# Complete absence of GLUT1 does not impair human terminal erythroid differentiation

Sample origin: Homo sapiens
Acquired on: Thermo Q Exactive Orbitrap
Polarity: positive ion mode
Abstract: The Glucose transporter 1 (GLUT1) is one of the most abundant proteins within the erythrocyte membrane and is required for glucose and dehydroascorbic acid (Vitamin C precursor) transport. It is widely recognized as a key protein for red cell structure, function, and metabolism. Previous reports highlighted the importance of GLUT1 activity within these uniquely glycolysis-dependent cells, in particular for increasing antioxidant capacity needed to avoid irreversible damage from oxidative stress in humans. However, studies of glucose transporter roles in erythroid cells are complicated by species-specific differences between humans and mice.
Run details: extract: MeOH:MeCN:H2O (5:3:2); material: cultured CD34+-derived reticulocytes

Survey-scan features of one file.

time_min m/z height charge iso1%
2.15 167.070 6.9e4 - -
2.15 381.259 3.3e4 - -
2.15 430.089 2.8e4 - -
2.15 503.065 2.4e4 - -
2.15 431.179 2.3e4 - -
2.15 237.185 2.1e4 - -
2.15 225.043 1.9e4 - -
2.15 291.193 8.9e3 - -
2.15 684.163 8.5e3 - -
2.16 182.009 1.8e5 - -
2.16 533.431 6.2e4 1 37
2.16 482.136 5.0e4 - -
2.16 424.363 2.0e4 - -
2.16 233.154 1.6e4 - -
2.16 305.246 1.5e4 - -
2.16 305.232 1.5e4 - -
2.16 787.507 1.2e4 - -
2.16 363.310 1.0e4 - -
2.16 512.416 9.2e3 - -
2.16 350.290 8.5e3 - -
2.17 502.292 2.1e5 1 27
2.17 524.274 6.8e4 1 27
2.17 281.165 3.4e4 - -
2.17 327.214 3.3e4 - -
2.17 546.256 2.1e4 - -
2.17 424.219 1.7e4 - -
2.17 161.082 1.7e4 - -
2.17 155.129 1.6e4 - -
2.17 277.216 1.6e4 - -
2.17 400.378 1.3e4 - -
2.17 149.082 1.2e4 - -
2.17 134.071 1.2e4 - -
2.17 150.103 1.1e4 - -
2.17 344.316 7.6e3 - -
2.18 429.088 7.5e4 - -
2.18 255.232 6.0e4 - -
2.18 317.207 3.7e4 - -
2.18 237.221 2.9e4 - -
2.18 186.185 1.2e4 - -
2.18 378.321 7.7e3 - -
2.18 808.485 7.5e3 - -
2.19 197.151 4.1e4 - -
2.19 419.288 1.9e4 - -
2.19 179.143 9.8e3 - -
2.19 422.347 8.8e3 - -
2.20 253.216 6.3e4 - -
2.20 315.190 3.7e4 - -
2.20 492.404 3.4e4 1 42
2.20 558.421 2.4e4 - -
2.20 319.224 2.2e4 - -
2.20 463.378 1.6e4 - -
2.20 312.362 1.4e4 - -
2.20 342.300 1.4e4 - -
2.20 408.368 7.2e3 - -
2.20 799.541 7.2e3 - -
2.21 85.077 1.6e5 - -
2.21 293.208 9.3e4 - -
2.21 271.226 6.8e4 - -
2.21 470.368 6.2e4 - -
2.21 545.310 5.7e4 - -
2.21 87.092 5.1e4 - -
2.21 727.402 4.5e4 - -
2.21 514.395 3.9e4 - -
2.21 147.080 2.0e4 - -
2.21 124.051 1.9e4 - -
2.21 225.221 1.9e4 - -
2.21 392.287 1.3e4 - -
2.21 235.205 9.2e3 - -
2.21 628.194 8.5e3 - -
2.21 114.075 8.4e3 - -
2.21 330.227 7.8e3 - -
2.21 81.045 2.4e5 1 4
2.21 380.256 1.6e5 - -
2.21 99.056 1.5e5 - -
2.21 140.082 1.5e5 - -
2.21 100.064 1.4e5 - -
2.21 221.153 1.3e5 - -
2.21 165.091 1.0e5 - -
2.21 459.355 9.5e4 - -
2.21 266.211 8.2e4 - -
2.21 98.985 7.8e4 - -
2.21 764.521 6.8e4 1 45
2.21 426.342 6.6e4 - -
2.21 98.072 5.8e4 - -
2.21 382.316 5.0e4 - -
2.21 97.077 3.6e4 - -
2.21 71.061 2.8e4 - -
2.21 387.271 2.6e4 - -
2.21 68.050 2.6e4 - -
2.21 786.503 2.3e4 - -
2.21 360.310 2.2e4 - -
2.21 72.045 1.9e4 - -
2.21 96.069 1.6e4 - -
2.21 264.268 1.4e4 - -
2.21 370.367 1.2e4 - -
2.21 748.525 1.1e4 - -
2.21 117.066 9.0e3 - -
2.21 463.130 7.5e3 - -
2.22 289.154 1.1e5 - -
2.22 417.345 1.0e5 - -
2.22 211.109 8.8e4 - -
2.22 235.169 5.7e4 - -
2.22 402.238 4.9e4 1 21
2.22 198.185 4.8e4 - -
2.22 277.237 4.7e4 - -
2.22 338.290 4.1e4 - -
2.22 219.211 3.2e4 - -
2.22 312.326 3.2e4 - -
2.22 528.308 3.0e4 - -
2.22 321.263 2.9e4 - -
2.22 468.441 2.7e4 1 37
2.22 365.266 2.1e4 - -
2.22 358.295 1.5e4 - -
2.22 203.143 1.5e4 - -
2.22 550.290 1.2e4 - -
2.22 506.420 1.0e4 - -
2.23 293.174 1.7e5 - -
2.23 448.363 9.6e4 1 27
2.23 404.337 5.7e4 1 29
2.23 335.219 5.3e4 - -
2.23 330.263 4.3e4 - -
2.23 492.389 4.2e4 - -
2.23 409.292 3.2e4 - -
2.23 453.318 2.7e4 - -
2.23 237.112 2.5e4 - -
2.23 313.237 2.5e4 - -
2.23 151.096 2.3e4 - -
2.23 432.368 1.8e4 - -
2.23 116.082 6.4e3 - -
2.24 355.069 2.3e5 1 26
2.24 406.138 2.0e5 1 30
2.24 434.169 1.9e5 1 29
2.24 427.067 1.9e5 1 32
2.24 322.077 1.7e5 - -
2.24 248.059 1.3e5 - -
2.24 163.075 1.2e5 - -
2.24 207.032 1.1e5 - -
2.24 150.044 1.1e5 - -
2.24 313.143 9.2e4 - -
2.24 282.050 8.7e4 - -
2.24 365.136 8.2e4 1 21
2.24 530.287 7.8e4 1 29
2.24 299.061 7.3e4 - -
2.24 191.071 7.3e4 - -
2.24 151.042 7.3e4 - -
2.24 469.052 6.5e4 - -
2.24 283.047 6.2e4 - -
2.24 174.040 5.4e4 - -
2.24 168.055 5.0e4 - -
2.24 343.154 4.3e4 - -
2.24 264.090 3.8e4 - -
2.24 471.049 3.3e4 - -
2.24 323.077 3.2e4 - -
2.24 169.052 3.0e4 - -
2.24 388.211 2.3e4 - -
2.24 552.269 2.3e4 - -
2.24 812.514 1.4e4 - -
2.24 776.554 1.2e4 - -
2.25 335.125 6.7e4 - -
2.25 358.201 2.8e4 - -
2.25 351.099 2.6e4 - -
2.25 241.216 1.8e4 - -
2.25 193.159 1.5e4 - -
2.26 421.232 1.3e5 - -
2.26 200.201 7.3e4 - -
2.26 430.376 3.3e4 - -
2.26 693.396 2.4e4 - -
2.26 672.420 2.2e4 1 45
2.26 135.003 2.1e4 - -
2.26 537.535 1.4e4 - -
2.26 371.316 6.7e3 - -
2.27 469.365 5.1e4 - -
2.27 650.438 4.4e4 1 45
2.27 539.128 4.1e4 - -
2.27 282.279 1.8e4 - -
2.28 711.408 1.2e5 1 46
2.28 317.115 1.1e5 - -
2.28 179.093 1.0e5 - -
2.28 572.436 7.5e4 - -
2.28 616.463 5.0e4 - -
2.28 706.452 3.9e4 1 53
2.28 281.172 3.1e4 - -
2.28 96.056 2.8e4 - -
2.28 590.400 2.0e4 - -
2.28 120.056 1.9e4 - -
2.28 508.376 1.5e4 - -
2.28 577.085 1.2e4 - -
2.28 123.055 1.2e4 - -
2.28 222.112 6.8e3 - -
2.29 324.217 1.0e5 1 21
2.29 205.086 1.0e5 - -
2.29 528.411 1.0e5 - -
2.29 556.155 7.0e4 1 42
2.29 111.092 6.8e4 - -
2.29 521.118 6.7e4 1 45
2.29 561.110 5.6e4 1 49
2.29 797.480 4.8e4 1 51
2.29 584.186 4.6e4 1 42
2.29 110.072 3.4e4 - -
2.29 568.387 3.1e4 2 81
